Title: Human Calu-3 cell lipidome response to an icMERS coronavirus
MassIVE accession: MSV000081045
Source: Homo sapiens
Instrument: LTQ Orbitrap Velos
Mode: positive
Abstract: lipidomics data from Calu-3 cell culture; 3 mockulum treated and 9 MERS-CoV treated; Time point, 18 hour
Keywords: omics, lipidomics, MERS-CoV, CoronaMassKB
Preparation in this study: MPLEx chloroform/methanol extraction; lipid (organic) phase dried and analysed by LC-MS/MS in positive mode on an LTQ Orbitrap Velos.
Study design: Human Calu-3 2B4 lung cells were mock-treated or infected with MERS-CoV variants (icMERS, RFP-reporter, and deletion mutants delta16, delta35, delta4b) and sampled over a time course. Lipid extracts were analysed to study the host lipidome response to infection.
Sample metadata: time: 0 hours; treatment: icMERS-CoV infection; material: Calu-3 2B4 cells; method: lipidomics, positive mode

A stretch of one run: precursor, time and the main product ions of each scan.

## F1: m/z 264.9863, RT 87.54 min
222.977 100
264.987 43
223.978 39
224.979 8
221.993 7
247.243 2
247.971 1
241.987 1
97.101 1
95.085 1

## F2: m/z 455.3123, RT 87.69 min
437.368 100
395.331 62
373.148 46
438.443 36
371.170 36
397.249 31
329.315 27
370.110 26
359.126 23
367.210 22

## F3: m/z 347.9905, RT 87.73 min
330.273 100
331.251 61
288.127 46
190.021 31
329.270 27
263.019 25
286.197 22
304.247 22
306.107 22
243.948 21

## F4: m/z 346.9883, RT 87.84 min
329.276 100
289.152 44
265.052 39
287.243 37
330.242 25
304.330 23
187.127 22
259.207 20
311.333 19
305.110 14

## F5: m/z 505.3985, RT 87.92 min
487.466 100
445.345 36
488.470 34
447.245 21
496.904 18
497.524 14
423.216 11
417.285 11
446.257 11
469.540 9

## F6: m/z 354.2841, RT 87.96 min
103.007 100
175.040 57
337.272 36
336.342 25
294.079 6
296.200 5
269.091 4
297.148 3
295.249 3
271.980 3

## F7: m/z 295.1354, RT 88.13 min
277.190 100
237.208 31
235.197 25
278.214 13
259.231 13
179.054 12
253.218 9
209.111 7
149.140 6
207.113 6

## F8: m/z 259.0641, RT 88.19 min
216.924 100
241.125 61
156.933 31
199.103 30
242.158 29
177.021 25
228.828 12
238.226 11
213.089 9
231.188 9

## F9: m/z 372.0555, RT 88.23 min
228.901 100
315.011 30
104.992 4
314.002 4
283.262 2
138.993 2
162.008 2
298.980 2
120.981 1
297.983 1

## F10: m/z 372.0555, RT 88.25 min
314.036 100
315.043 11
354.330 7
287.026 7
313.375 5
290.022 5
290.955 5
312.199 4
355.328 4
353.319 3

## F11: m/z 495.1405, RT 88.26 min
259.065 100
439.203 69
383.141 47
327.078 13
217.018 3
109.101 2
323.188 1
95.085 1

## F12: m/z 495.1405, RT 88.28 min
259.065 100
439.281 78
477.412 17
435.457 10
476.500 8
437.454 7
413.361 7
383.318 6
409.923 4
309.306 3

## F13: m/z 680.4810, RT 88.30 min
662.466 100
663.498 59
624.553 37
622.542 35
620.458 31
595.303 25
644.629 18
621.296 17
603.372 15
623.664 15

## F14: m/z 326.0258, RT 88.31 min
266.987 100
224.979 59
223.995 27
267.011 21
98.984 13
249.974 12
266.006 9
267.994 8
233.036 5
163.034 4

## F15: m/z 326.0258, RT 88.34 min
267.010 100
309.235 25
250.986 23
245.109 15
197.071 10
265.955 8
137.077 7
269.144 7
308.308 6
132.982 6

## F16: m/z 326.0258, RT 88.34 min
266.989 100
266.006 45
224.979 21
223.978 4
222.994 2
265.005 2
248.974 1
285.000 1

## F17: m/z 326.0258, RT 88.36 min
266.115 100
267.082 33
308.294 28
307.317 23
309.339 11
265.234 9
251.256 6
268.217 6
193.185 6
284.270 5

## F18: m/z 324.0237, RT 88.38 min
264.081 100
265.032 89
306.259 85
266.183 32
307.199 31
239.000 25
235.214 19
180.012 15
263.149 14
281.251 12

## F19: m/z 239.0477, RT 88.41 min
196.039 100
116.968 87
197.041 57
138.000 44
195.036 42
179.027 38
117.971 38
180.995 25
162.000 19
182.154 14

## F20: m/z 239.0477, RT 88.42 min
178.941 100
195.999 73
196.974 72
221.104 54
194.994 34
132.972 12
182.130 11
222.159 10
181.068 9
203.130 7

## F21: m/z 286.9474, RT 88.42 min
104.992 100
177.068 16
205.045 4
204.958 2
160.977 2
222.872 2
155.067 2
125.000 1
181.163 1
90.119 1

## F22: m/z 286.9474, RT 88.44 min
104.926 100
269.137 48
227.105 28
205.044 26
228.956 25
270.230 16
243.116 14
268.288 13
177.087 12
213.142 10

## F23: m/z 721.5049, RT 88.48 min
184.073 100
400.994 13
185.078 11
495.674 6
283.291 5
316.905 5
323.918 5
353.823 5
443.250 5
245.988 5

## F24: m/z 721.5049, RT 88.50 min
703.693 100
661.319 72
704.674 42
639.391 38
183.995 36
636.325 33
663.409 33
702.741 27
677.478 26
685.596 23

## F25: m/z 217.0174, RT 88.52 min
156.985 100
199.076 64
173.049 36
155.015 29
189.133 5
129.046 5
114.042 5
161.137 5
111.047 4
59.056 4

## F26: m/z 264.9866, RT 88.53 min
222.977 100
264.987 81
223.978 37
221.993 7
224.979 7
247.972 3
247.242 3
241.988 1
251.984 1
135.117 1

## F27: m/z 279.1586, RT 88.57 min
149.023 100
261.168 31
261.141 26
221.115 25
261.221 22
243.209 19
123.079 18
127.073 14
125.857 13
175.005 12

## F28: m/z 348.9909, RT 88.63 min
331.289 100
267.017 38
289.238 38
291.179 28
330.267 16
307.176 12
305.109 12
247.193 11
313.265 10
261.161 10

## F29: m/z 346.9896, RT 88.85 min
329.213 100
287.172 48
265.012 35
187.021 32
330.155 23
305.112 21
286.209 17
203.115 17
289.014 17
303.185 16

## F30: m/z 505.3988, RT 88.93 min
487.455 100
445.338 41
488.441 34
423.164 22
496.719 22
497.475 14
447.365 14
461.195 12
446.334 10
486.675 10

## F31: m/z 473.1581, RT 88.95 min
417.219 100
195.036 85
237.083 54
361.157 43
296.944 12
116.968 9
103.075 9
104.992 7
465.083 5
344.230 5

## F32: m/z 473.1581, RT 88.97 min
237.063 100
417.265 78
455.438 24
415.214 11
413.225 11
456.312 11
195.030 9
391.139 8
388.237 7
437.170 6

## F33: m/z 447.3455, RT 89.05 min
289.063 100
141.044 85
307.195 38
85.041 26
99.046 19
429.405 8
148.948 7
431.217 4
389.171 3
387.346 3

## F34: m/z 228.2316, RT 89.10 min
210.149 100
128.111 64
167.913 60
170.047 35
211.132 34
186.974 13
186.133 12
194.103 12
193.191 9
169.055 8

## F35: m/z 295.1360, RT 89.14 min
277.158 100
237.064 44
235.142 30
278.177 15
221.150 10
123.052 9
179.056 9
253.034 8
249.155 8
207.182 8

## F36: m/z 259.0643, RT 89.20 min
217.026 100
241.277 80
177.093 40
199.121 34
156.982 30
215.204 23
242.174 21
201.070 11
223.229 11
198.152 9

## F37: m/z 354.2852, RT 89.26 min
102.992 100
175.044 53
337.246 36
336.254 29
293.991 5
269.088 5
296.188 4
297.181 4
295.141 3
222.186 2

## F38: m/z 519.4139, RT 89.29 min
501.417 100
459.281 44
502.357 24
461.343 20
437.214 17
435.070 13
434.142 13
460.424 11
413.435 9
475.552 8

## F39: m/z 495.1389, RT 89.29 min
259.065 100
439.203 34
383.141 8
217.018 1

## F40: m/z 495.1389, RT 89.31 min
259.054 100
439.246 65
477.482 17
435.348 10
413.249 7
476.549 7
478.527 4
383.221 4
421.350 3
434.392 2

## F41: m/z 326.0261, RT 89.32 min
266.989 100
266.006 40
224.979 33
223.978 7
222.994 3
265.005 2
248.973 2
233.164 1

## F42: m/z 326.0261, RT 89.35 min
265.974 100
308.172 33
266.968 25
307.250 23
265.224 12
241.080 8
309.224 8
290.215 7
181.044 7
252.078 7

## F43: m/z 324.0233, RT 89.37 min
306.270 100
264.134 87
265.079 66
305.272 60
307.264 33
239.027 16
266.101 15
180.060 13
236.193 11
279.336 11

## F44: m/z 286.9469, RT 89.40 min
104.992 100
177.067 13
205.045 5
224.964 2
204.957 2
160.978 2
114.986 1
256.829 1

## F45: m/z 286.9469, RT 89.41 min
104.902 100
269.258 43
227.214 22
228.973 21
270.231 20
205.118 20
177.084 14
268.127 13
243.180 12
244.224 11

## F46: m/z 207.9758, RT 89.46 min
190.101 100
166.199 81
191.062 78
180.231 41
165.117 34
151.068 32
148.058 25
166.889 24
108.984 24
162.096 18

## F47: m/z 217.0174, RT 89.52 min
157.128 100
199.117 58
173.079 47
155.047 37
175.866 11
175.035 9
189.146 8
113.885 8
128.997 7
200.173 7

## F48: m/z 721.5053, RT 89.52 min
184.073 100
185.077 17
400.997 13
207.965 11
360.211 6
630.870 6
669.733 6
278.859 6
536.860 6
591.962 6

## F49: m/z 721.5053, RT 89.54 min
703.675 100
661.389 92
183.971 62
704.579 36
663.477 30
639.265 28
702.804 26
662.159 22
637.146 17
597.713 16

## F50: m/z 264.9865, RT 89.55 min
222.977 100
264.987 78
223.978 40
221.993 8
224.979 7
247.243 4
247.972 3
241.988 2
97.101 1
135.117 1

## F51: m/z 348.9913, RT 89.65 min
331.254 100
289.204 47
267.124 34
332.347 30
306.359 25
330.328 24
291.147 20
313.244 17
261.154 12
287.234 12

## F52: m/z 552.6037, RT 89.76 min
535.578 100
534.640 84
496.449 51
470.143 30
493.242 22
296.328 19
495.269 18
467.289 17
492.393 15
471.164 11

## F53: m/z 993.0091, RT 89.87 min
975.842 100
974.891 71
907.977 58
908.847 36
976.948 31
934.169 29
911.010 28
932.980 26
737.953 25
931.985 24

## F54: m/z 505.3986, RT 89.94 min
487.509 100
445.340 65
496.825 49
488.448 41
447.340 32
446.158 21
423.158 18
461.482 14
420.280 14
431.468 13

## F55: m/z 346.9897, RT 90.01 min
329.210 100
287.083 65
186.905 23
303.220 20
289.111 18
259.147 18
301.247 17
330.247 16
319.275 16
291.171 14

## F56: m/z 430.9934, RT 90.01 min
98.984 100
104.992 70
311.295 68
208.953 46
210.950 18
343.017 9
320.919 7
312.298 7
316.926 6
239.734 4

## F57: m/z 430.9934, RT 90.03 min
320.957 100
413.349 73
349.169 60
318.949 56
371.243 43
104.991 35
373.154 33
395.317 22
237.067 21
412.473 20
